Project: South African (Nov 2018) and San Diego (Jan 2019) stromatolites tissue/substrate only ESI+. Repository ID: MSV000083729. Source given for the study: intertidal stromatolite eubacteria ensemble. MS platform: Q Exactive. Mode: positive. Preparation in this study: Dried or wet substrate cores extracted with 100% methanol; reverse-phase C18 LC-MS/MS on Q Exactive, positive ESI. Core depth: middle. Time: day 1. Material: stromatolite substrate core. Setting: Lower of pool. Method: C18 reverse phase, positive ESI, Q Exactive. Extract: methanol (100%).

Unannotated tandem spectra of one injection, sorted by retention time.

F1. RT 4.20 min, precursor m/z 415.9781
m=82.913;h=10,m=85.915;h=9,
m=168.044;h=90,m=204.081;h=22,
m=205.088;h=25,m=220.076;h=10,
m=226.286;h=9,m=232.076;h=13,
m=233.084;h=212,m=246.925;h=26,
m=260.070;h=113,m=261.052;h=21,
m=261.078;h=294,m=288.065;h=134,
m=289.073;h=40,m=387.984;h=24,
m=397.968;h=32,m=415.978;h=1000

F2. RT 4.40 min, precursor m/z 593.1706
m=121.028;h=61,m=244.075;h=178,
m=272.069;h=278,m=300.067;h=40,
m=411.112;h=197,m=412.121;h=114,
m=429.123;h=1000,m=439.107;h=402,
m=443.139;h=129,m=471.133;h=105,
m=489.157;h=33,m=490.167;h=102,
m=505.156;h=86,m=506.164;h=155,
m=517.152;h=105,m=533.147;h=269,
m=534.155;h=97,m=561.143;h=219

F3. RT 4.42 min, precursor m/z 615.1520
m=92.897;h=38,m=93.977;h=35,
m=166.947;h=42,m=310.237;h=211,
m=328.040;h=476,m=338.676;h=40,
m=492.022;h=48,m=615.154;h=1000

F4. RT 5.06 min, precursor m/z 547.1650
m=81.049;h=30,m=110.060;h=33,
m=111.044;h=39,m=123.887;h=36,
m=193.053;h=33,m=201.946;h=32,
m=234.792;h=33,m=255.052;h=38,
m=397.134;h=109,m=398.143;h=214,
m=401.843;h=38,m=490.169;h=81,
m=491.175;h=413,m=518.157;h=43,
m=519.169;h=961,m=547.164;h=1000

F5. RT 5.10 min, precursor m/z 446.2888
m=174.039;h=152,m=186.038;h=23,
m=405.181;h=17,m=446.289;h=1000

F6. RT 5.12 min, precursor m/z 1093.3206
m=397.133;h=59,m=398.141;h=75,
m=425.129;h=30,m=490.168;h=36,
m=491.176;h=246,m=518.161;h=33,
m=519.169;h=449,m=546.155;h=156,
m=547.164;h=1000

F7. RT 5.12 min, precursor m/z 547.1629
m=396.124;h=21,m=397.133;h=79,
m=398.141;h=104,m=401.123;h=13,
m=412.118;h=12,m=425.126;h=22,
m=426.131;h=23,m=473.163;h=17,
m=474.172;h=14,m=489.158;h=12,
m=490.165;h=60,m=491.174;h=262,
m=501.158;h=14,m=502.163;h=33,
m=518.158;h=105,m=519.169;h=583,
m=547.162;h=1000

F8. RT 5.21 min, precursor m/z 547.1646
m=396.124;h=27,m=397.134;h=108,
m=398.142;h=154,m=412.119;h=19,
m=425.129;h=30,m=474.166;h=18,
m=489.161;h=19,m=490.167;h=62,
m=491.175;h=372,m=501.156;h=16,
m=502.165;h=26,m=518.158;h=75,
m=519.170;h=777,m=547.164;h=1000

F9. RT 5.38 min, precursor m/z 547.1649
m=164.130;h=29,m=269.037;h=31,
m=317.976;h=26,m=385.136;h=27,
m=396.126;h=40,m=397.133;h=94,
m=398.141;h=167,m=425.128;h=32,
m=465.743;h=26,m=473.161;h=29,
m=490.166;h=59,m=491.175;h=448,
m=502.165;h=31,m=518.160;h=65,
m=519.170;h=783,m=547.164;h=1000

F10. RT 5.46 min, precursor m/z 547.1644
m=104.970;h=34,m=127.988;h=33,
m=140.068;h=105,m=147.932;h=40,
m=269.037;h=55,m=312.355;h=41,
m=397.133;h=110,m=398.141;h=216,
m=490.169;h=62,m=491.175;h=504,
m=516.216;h=41,m=518.156;h=41,
m=519.170;h=798,m=547.163;h=1000

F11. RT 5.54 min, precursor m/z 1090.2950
m=488.151;h=64,m=489.161;h=168,
m=490.165;h=97,m=491.426;h=22,
m=500.149;h=35,m=516.148;h=43,
m=517.155;h=103,m=518.159;h=103,
m=528.147;h=89,m=529.148;h=93,
m=544.141;h=72,m=545.149;h=830,
m=546.154;h=1000,m=891.635;h=25

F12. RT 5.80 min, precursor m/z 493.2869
m=90.977;h=26,m=97.028;h=1000,
m=104.968;h=49,m=112.873;h=24,
m=122.978;h=30,m=138.974;h=38,
m=164.989;h=57,m=194.999;h=280,
m=218.998;h=40,m=220.934;h=44,
m=237.011;h=172,m=255.963;h=25,
m=493.287;h=812

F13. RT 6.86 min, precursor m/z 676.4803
m=81.070;h=51,m=112.083;h=40,
m=113.059;h=45,m=195.099;h=46,
m=299.259;h=68,m=417.298;h=49,
m=535.471;h=358,m=573.410;h=60,
m=589.406;h=1000,m=676.476;h=273

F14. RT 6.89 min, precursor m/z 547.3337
m=83.049;h=36,m=83.925;h=26,
m=111.044;h=1000,m=195.000;h=277,
m=231.028;h=28,m=251.026;h=225,
m=269.036;h=917,m=280.043;h=24,
m=491.173;h=43,m=547.333;h=34

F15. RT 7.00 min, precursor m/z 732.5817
m=75.044;h=43,m=80.037;h=33,
m=83.086;h=33,m=85.028;h=51,
m=113.059;h=63,m=137.847;h=41,
m=157.100;h=50,m=184.074;h=76,
m=391.281;h=51,m=397.713;h=40,
m=605.631;h=46,m=645.507;h=1000,
m=658.538;h=147,m=732.576;h=460

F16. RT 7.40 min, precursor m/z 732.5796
m=84.089;h=50,m=85.028;h=91,
m=113.060;h=45,m=184.073;h=140,
m=391.281;h=67,m=645.507;h=1000,
m=658.542;h=216,m=732.576;h=490

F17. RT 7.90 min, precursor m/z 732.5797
m=75.013;h=20,m=81.070;h=26,
m=85.029;h=48,m=86.096;h=47,
m=113.032;h=21,m=113.059;h=53,
m=121.877;h=21,m=125.000;h=31,
m=184.073;h=369,m=185.077;h=51,
m=186.078;h=27,m=188.212;h=26,
m=389.265;h=44,m=391.281;h=58,
m=402.299;h=32,m=645.507;h=1000,
m=658.537;h=191,m=732.582;h=583

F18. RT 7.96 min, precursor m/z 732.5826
m=85.029;h=42,m=113.060;h=83,
m=184.073;h=270,m=185.077;h=31,
m=389.268;h=41,m=391.282;h=49,
m=426.144;h=34,m=645.398;h=52,
m=645.506;h=1000,m=658.536;h=224,
m=724.811;h=32

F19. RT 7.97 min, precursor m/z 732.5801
m=85.029;h=41,m=86.097;h=66,
m=113.060;h=34,m=127.903;h=25,
m=184.073;h=310,m=239.835;h=25,
m=240.082;h=26,m=258.190;h=28,
m=389.267;h=52,m=391.282;h=47,
m=585.098;h=31,m=645.506;h=1000,
m=649.270;h=24,m=658.537;h=180,
m=732.571;h=371

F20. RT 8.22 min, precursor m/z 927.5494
m=91.867;h=46,m=110.023;h=28,
m=205.888;h=34,m=216.011;h=29,
m=239.104;h=30,m=254.219;h=31,
m=269.907;h=28,m=339.731;h=31,
m=475.472;h=37,m=529.207;h=42,
m=571.219;h=1000,m=589.232;h=175,
m=604.300;h=38,m=612.255;h=49,
m=617.227;h=72,m=631.238;h=77,
m=649.251;h=140,m=721.918;h=36

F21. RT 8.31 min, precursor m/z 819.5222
m=95.942;h=48,m=106.907;h=55,
m=311.253;h=49,m=347.220;h=475,
m=495.291;h=111,m=819.523;h=1000

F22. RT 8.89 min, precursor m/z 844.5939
m=140.069;h=37,m=184.073;h=43,
m=303.967;h=33,m=319.226;h=43,
m=347.219;h=443,m=387.251;h=60,
m=459.272;h=60,m=575.709;h=39,
m=618.512;h=86,m=660.379;h=42,
m=699.512;h=114,m=723.516;h=1000,
m=727.518;h=185,m=757.522;h=198,
m=844.597;h=74

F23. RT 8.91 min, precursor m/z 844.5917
m=140.068;h=38,m=319.222;h=20,
m=347.220;h=634,m=377.308;h=21,
m=387.251;h=92,m=441.261;h=50,
m=459.273;h=101,m=618.519;h=29,
m=695.516;h=27,m=699.518;h=137,
m=723.517;h=1000,m=727.510;h=150,
m=741.531;h=38,m=757.520;h=184,
m=782.585;h=30,m=844.594;h=90

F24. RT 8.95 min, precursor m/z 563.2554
m=83.049;h=35,m=111.044;h=920,
m=136.940;h=58,m=267.004;h=89,
m=285.014;h=90,m=420.233;h=58,
m=421.239;h=131,m=461.199;h=40,
m=476.219;h=104,m=477.265;h=33,
m=488.221;h=31,m=489.231;h=21,
m=503.244;h=647,m=535.270;h=1000

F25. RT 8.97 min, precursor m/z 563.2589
m=83.049;h=20,m=111.044;h=605,
m=136.940;h=32,m=267.003;h=66,
m=285.014;h=82,m=406.213;h=26,
m=420.233;h=46,m=421.239;h=105,
m=461.195;h=23,m=476.220;h=98,
m=477.265;h=48,m=488.219;h=47,
m=489.224;h=22,m=503.244;h=632,
m=535.269;h=1000,m=563.265;h=676

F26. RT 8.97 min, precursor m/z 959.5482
m=157.176;h=63,m=339.040;h=63,
m=366.983;h=61,m=375.198;h=63,
m=443.208;h=77,m=444.213;h=215,
m=500.328;h=60,m=563.206;h=143,
m=576.210;h=75,m=579.205;h=116,
m=589.197;h=386,m=607.203;h=737,
m=621.221;h=157,m=639.229;h=1000,
m=639.544;h=61,m=648.235;h=99,
m=681.240;h=234,m=681.344;h=73

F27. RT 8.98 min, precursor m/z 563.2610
m=91.865;h=24,m=111.044;h=279,
m=267.002;h=25,m=285.012;h=36,
m=285.243;h=45,m=420.229;h=36,
m=421.239;h=94,m=461.197;h=21,
m=476.217;h=90,m=477.265;h=24,
m=488.222;h=34,m=503.244;h=562,
m=535.270;h=1000,m=563.265;h=590

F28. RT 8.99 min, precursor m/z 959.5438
m=143.157;h=33,m=418.942;h=36,
m=444.214;h=172,m=507.225;h=73,
m=545.203;h=63,m=547.189;h=38,
m=563.213;h=161,m=575.207;h=55,
m=576.209;h=73,m=579.206;h=73,
m=589.193;h=305,m=607.204;h=668,
m=621.219;h=230,m=639.230;h=1000,
m=649.227;h=101,m=654.608;h=40,
m=681.239;h=214,m=925.849;h=45

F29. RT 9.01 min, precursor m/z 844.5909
m=91.865;h=109,m=184.072;h=55,
m=347.219;h=363,m=426.437;h=64,
m=441.262;h=69,m=555.151;h=79,
m=664.522;h=67,m=699.518;h=155,
m=723.096;h=61,m=723.516;h=1000,
m=727.507;h=143,m=741.525;h=72,
m=757.522;h=174,m=844.585;h=123

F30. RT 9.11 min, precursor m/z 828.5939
m=85.028;h=46,m=86.097;h=23,
m=91.865;h=52,m=113.060;h=60,
m=184.074;h=42,m=221.184;h=26,
m=347.219;h=397,m=357.814;h=23,
m=401.865;h=22,m=587.428;h=94,
m=610.916;h=26,m=741.527;h=1000,
m=769.523;h=35,m=770.494;h=36,
m=828.588;h=146
